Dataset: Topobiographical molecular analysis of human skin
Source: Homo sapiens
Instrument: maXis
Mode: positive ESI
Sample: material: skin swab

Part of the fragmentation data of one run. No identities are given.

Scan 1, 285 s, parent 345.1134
top, >60%	163.0730
high, 25-60%	105.0308
mid, 5-25%	240.2287 / 223.0941 / 164.0766
low, <5%	343.1772 / 307.0564 / 261.1093 / 232.0796 / 225.1388 / 201.1074 / 198.0235 / 193.1246 / 169.0484 / 159.0772 / 157.0126 / 145.0955 / 126.9452

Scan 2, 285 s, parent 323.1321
top, >60%	177.0886
high, 25-60%	105.0314
mid, 5-25%	321.1112 / 307.1859 / 289.1810 / 285.2749 / 266.2156 / 233.1561 / 207.1012 / 201.1085 / 196.1061 / 195.1023 / 193.0804 / 178.0952 / 160.9861 / 139.1068 / 115.0113 / 111.0440

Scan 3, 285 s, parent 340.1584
top, >60%	177.0891
high, 25-60%	338.1081 / 163.0734 / 105.0318
mid, 5-25%	338.2272 / 338.2016 / 337.1034 / 323.1840 / 279.1931 / 265.1300 / 208.1087 / 207.1004 / 203.0923 / 201.1058 / 195.1010 / 182.0754 / 178.0899 / 111.0063

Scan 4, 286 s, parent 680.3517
top, >60%	365.1334
high, 25-60%	366.1363 / 337.1025
mid, 5-25%	612.7092 / 543.3309 / 365.1926 / 338.1067 / 336.2228 / 216.0620 / 193.9876 / 185.0221 / 122.1067 / 95.0477
low, <5%	405.1767 / 391.2083 / 345.2433 / 316.1246 / 189.1038

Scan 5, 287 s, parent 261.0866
top, >60%	225.1478
high, 25-60%	259.0020 / 251.1372 / 243.1362 / 241.1592 / 221.1148 / 209.1570 / 208.1403 / 190.0946 / 169.1182 / 145.0260 / 141.0906 / 139.0904 / 139.0740 / 134.0580 / 133.0631 / 132.0879 / 113.9604

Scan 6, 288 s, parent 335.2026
top, >60%	333.2002 / 333.1702 / 209.1110 / 149.0577 / 105.0313
high, 25-60%	315.1922 / 311.1076 / 281.2100 / 279.2380 / 277.1751 / 272.1786 / 266.1671 / 248.1248 / 217.1389 / 153.0446 / 152.0624 / 150.0614 / 106.0319

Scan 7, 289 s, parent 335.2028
top, >60%	150.0604
high, 25-60%	333.1985 / 149.0581
mid, 5-25%	317.2108 / 314.1377 / 308.2526 / 283.1738 / 271.0873 / 259.1557 / 241.1068 / 233.1926 / 228.0479 / 213.1234 / 151.0662 / 147.1117 / 135.0728 / 122.0606 / 105.0291

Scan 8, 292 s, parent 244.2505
top, >60%	226.2484
high, 25-60%	225.1776 / 213.0885 / 208.2493 / 183.1312 / 174.0479 / 169.1207 / 161.1299 / 156.1096 / 149.0967 / 143.9935 / 137.0905 / 137.0533 / 109.1021 / 105.0759 / 101.9448

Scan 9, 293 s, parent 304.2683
top, >60%	298.1751 / 289.1840 / 267.1539 / 263.0816 / 245.0776 / 243.1703 / 240.1199 / 222.1241 / 220.9198 / 192.1037 / 181.0922 / 171.1075 / 123.0378 / 111.0734 / 107.0477 / 105.0678 / 105.0331 / 91.0536

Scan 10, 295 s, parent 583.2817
top, >60%	581.3348 / 545.3146 / 337.1021
high, 25-60%	491.2334 / 478.0897 / 441.1844 / 413.2135 / 407.1602 / 392.1882 / 363.1837 / 337.1750 / 331.1711 / 242.0493 / 227.1260 / 223.1298 / 209.1570 / 147.0491 / 130.0984

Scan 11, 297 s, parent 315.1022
top, >60%	149.0582
high, 25-60%	105.0316
mid, 5-25%	313.1628 / 279.2315 / 266.2190 / 263.2383 / 244.0827 / 193.1523 / 191.1845 / 189.1076 / 178.0816 / 177.0909 / 154.1263 / 150.0583 / 127.1111 / 117.0673 / 116.1035 / 106.0381

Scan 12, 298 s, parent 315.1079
top, >60%	149.0581
high, 25-60%	105.0321
mid, 5-25%	313.1931 / 313.1576 / 288.0965 / 278.0318 / 226.1066 / 177.0876 / 150.0603
low, <5%	293.0206 / 291.1484 / 290.1620 / 256.1115 / 201.0258 / 179.1391 / 151.0722 / 106.0329 / 105.0699

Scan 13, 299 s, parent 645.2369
top, >60%	365.1342
high, 25-60%	303.1146
mid, 5-25%	579.0558 / 547.2916 / 471.2579 / 453.7043 / 401.2199 / 367.1414 / 366.1348 / 321.1324 / 316.1299 / 307.1717 / 303.1516 / 302.1512 / 301.1040 / 267.1619 / 187.0996 / 151.1113

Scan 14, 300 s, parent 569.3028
top, >60%	567.3302 / 566.2861 / 553.3688 / 553.3070 / 537.3372 / 439.2116 / 401.2088 / 337.1168 / 242.1422 / 227.1255 / 149.0983 / 121.1027
high, 25-60%	413.2164 / 352.2123 / 271.0384 / 161.0609 / 126.0978 / 117.0867

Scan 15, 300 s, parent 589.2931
top, >60%	571.3079 / 415.2304 / 401.2140 / 227.1253
high, 25-60%	553.2983 / 402.2177 / 397.2208 / 383.2036 / 213.1099
mid, 5-25%	572.3123 / 554.2972 / 535.2858 / 416.2362 / 384.2081 / 228.1278 / 153.0914 / 139.0734 / 125.0942

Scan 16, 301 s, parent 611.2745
top, >60%	609.3280 / 472.2737 / 416.2320 / 268.1591 / 227.1286 / 213.1073 / 125.0960 / 97.0998
high, 25-60%	570.2908 / 529.1650 / 430.1380 / 422.1840 / 351.1794 / 215.0726 / 211.0881 / 143.0837 / 111.0776 / 107.0868

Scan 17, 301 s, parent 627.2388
top, >60%	245.0671 / 227.0580
high, 25-60%	625.3129 / 611.3864 / 466.6865 / 439.1615 / 365.1380 / 319.1402 / 231.0481 / 209.0456
mid, 5-25%	503.7786 / 474.7137 / 319.1129 / 277.1639 / 223.0586 / 214.1173 / 139.0155 / 125.0978

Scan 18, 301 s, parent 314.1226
top, >60%	149.0582
high, 25-60%	105.0335
mid, 5-25%	305.1330 / 300.1628 / 266.0179 / 263.0623 / 262.1151 / 245.0670 / 231.0531 / 213.0406 / 177.0865 / 159.0271 / 157.0833 / 155.1400 / 151.0638 / 150.0587 / 139.0741 / 123.0092

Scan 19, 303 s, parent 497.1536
top, >60%	261.1056
high, 25-60%	495.2023 / 263.1559 / 254.0634
mid, 5-25%	495.5950 / 495.2392 / 460.1512 / 454.3100 / 408.6582 / 377.1917 / 340.6523 / 317.0765 / 277.1805 / 247.1019 / 243.0650 / 225.1152 / 217.0950 / 201.1261

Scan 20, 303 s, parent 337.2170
top, >60%	335.2193 / 317.1615 / 312.0693 / 252.1371 / 91.0532
high, 25-60%	335.1851 / 335.1048 / 322.6698 / 303.1948 / 297.1565 / 294.1687 / 285.1849 / 283.2074 / 231.0542 / 197.0094 / 137.0604 / 135.0036 / 125.0951

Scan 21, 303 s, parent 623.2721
top, >60%	621.3444 / 415.2275 / 337.1022
high, 25-60%	621.2714 / 603.3558 / 507.7447 / 468.2040 / 450.1581 / 401.2367 / 292.1330 / 251.1689 / 232.1192 / 179.0886 / 164.0760 / 153.0902 / 153.0177 / 113.1068 / 93.0695

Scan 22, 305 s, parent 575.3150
top, >60%	557.3312 / 387.2329 / 369.2260 / 337.1012 / 227.1251
high, 25-60%	558.3380 / 539.3183 / 415.2296 / 397.2193 / 388.2386 / 245.1335 / 125.0930
mid, 5-25%	573.3297 / 416.2334 / 365.1302 / 293.2095 / 261.1084 / 189.1085

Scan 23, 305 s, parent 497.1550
top, >60%	495.2314 / 409.0359 / 283.1760 / 261.1061 / 229.1541 / 183.1044 / 177.0933 / 125.0951
high, 25-60%	454.0768 / 316.1602 / 236.1103 / 215.0988 / 211.1313 / 167.1461 / 155.1053 / 147.0804 / 139.0694 / 129.0546

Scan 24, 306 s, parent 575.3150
top, >60%	557.3287 / 387.2348
high, 25-60%	558.3318 / 539.3193 / 415.2288 / 369.2247 / 337.1022 / 227.1260
mid, 5-25%	540.3223 / 397.2209 / 388.2391 / 370.2295 / 365.1319 / 338.1083 / 245.1353 / 228.1293 / 171.0980 / 125.0940

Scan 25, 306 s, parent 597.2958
top, >60%	595.3421
high, 25-60%	125.0926
mid, 5-25%	449.2094 / 437.2346 / 429.2273 / 389.2399 / 388.2283 / 377.2766 / 369.2067 / 365.1355 / 337.0971 / 325.1314 / 307.1506 / 283.1638 / 231.1623 / 227.1259 / 171.1003 / 95.0469

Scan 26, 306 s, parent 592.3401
top, >60%	387.2346
high, 25-60%	575.3442 / 557.3267 / 539.3181 / 415.2290 / 369.2260 / 227.1269 / 125.0947
mid, 5-25%	589.3192 / 555.3425 / 416.2351 / 400.2435 / 388.2422 / 337.0911 / 245.1383 / 109.0627 / 98.1015 / 97.0978

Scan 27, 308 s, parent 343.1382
top, >60%	163.0735 / 105.0313
mid, 5-25%	307.2218 / 209.1225 / 164.0759 / 106.0346
low, <5%	311.2093 / 310.2105 / 255.1578 / 251.1625 / 201.1300 / 178.1293 / 171.1020 / 155.0657 / 153.0988 / 145.1003 / 112.9884 / 109.0980

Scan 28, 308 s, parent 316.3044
top, >60%	149.0572
high, 25-60%	105.0321
mid, 5-25%	296.1647 / 281.2034 / 279.2280 / 269.2639 / 268.2568 / 243.2147 / 181.1217 / 178.0975 / 177.0909 / 150.0614 / 137.1255 / 123.1128 / 121.0971 / 119.0829 / 109.1001 / 107.0847

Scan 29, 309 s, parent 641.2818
top, >60%	639.3432 / 637.3395 / 609.3577 / 520.6246 / 497.2536 / 485.1846 / 461.3589 / 410.1748 / 337.2060 / 261.1055 / 259.1335 / 247.1519 / 227.1233 / 147.1156 / 133.0999
high, 25-60%	495.2562 / 366.2331 / 361.6627

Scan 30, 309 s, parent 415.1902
top, >60%	119.0838
mid, 5-25%	413.2803 / 413.1854 / 401.2182 / 399.2330 / 376.8443 / 363.1832 / 299.1751 / 273.0211 / 268.2601 / 247.1019 / 237.0614 / 149.0934 / 135.0786 / 120.0864 / 107.0851 / 104.0605 / 91.0513
